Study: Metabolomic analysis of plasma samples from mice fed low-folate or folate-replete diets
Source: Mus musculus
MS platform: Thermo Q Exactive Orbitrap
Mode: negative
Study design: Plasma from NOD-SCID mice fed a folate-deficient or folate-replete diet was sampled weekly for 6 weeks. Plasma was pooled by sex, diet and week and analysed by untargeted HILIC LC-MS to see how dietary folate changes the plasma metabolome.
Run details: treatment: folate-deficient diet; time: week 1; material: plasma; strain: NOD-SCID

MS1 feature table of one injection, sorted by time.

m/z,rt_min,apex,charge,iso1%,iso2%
188.061,5.61,1.4e5,-,-,-
265.148,5.61,1.2e5,-,-,-
191.020,5.61,1.1e5,-,-,-
109.041,5.61,8.0e4,-,-,-
419.012,5.61,7.7e4,-,-,-
310.734,5.61,6.8e4,-,-,-
314.730,5.61,6.5e4,-,-,-
429.292,5.61,6.0e4,-,-,-
619.052,5.61,5.1e4,-,-,-
93.621,5.61,3.3e4,-,-,-
139.007,5.63,4.2e5,-,-,-
160.062,5.63,3.7e5,-,-,-
103.015,5.63,3.1e5,-,-,-
826.742,5.63,3.0e5,-,-,-
130.084,5.63,1.4e5,-,-,-
269.104,5.63,5.3e4,-,-,-
132.057,5.63,4.2e4,-,-,-
122.968,5.63,3.8e4,-,-,-
269.249,5.63,3.6e4,-,-,-
169.099,5.64,3.3e5,-,-,-
258.921,5.64,2.4e5,-,-,-
227.794,5.64,1.3e5,-,-,-
199.073,5.64,8.0e4,-,-,-
304.053,5.66,1.5e5,-,-,-
237.006,5.66,1.4e5,-,-,-
258.079,5.66,1.2e5,-,-,-
230.053,5.66,1.2e5,-,-,-
130.931,5.66,1.1e5,-,-,-
330.943,5.66,8.5e4,-,-,-
324.095,5.66,7.5e4,-,-,-
125.900,5.68,1.8e5,-,-,-
130.092,5.68,1.6e5,-,-,-
257.925,5.68,8.8e4,-,-,-
116.935,5.70,2.8e5,-,-,-
71.014,5.70,2.1e5,-,-,-
231.049,5.70,1.9e5,-,-,-
211.009,5.70,1.5e5,-,-,-
231.069,5.70,1.4e5,-,-,-
317.052,5.70,1.1e5,-,-,-
157.051,5.70,1.0e5,-,-,-
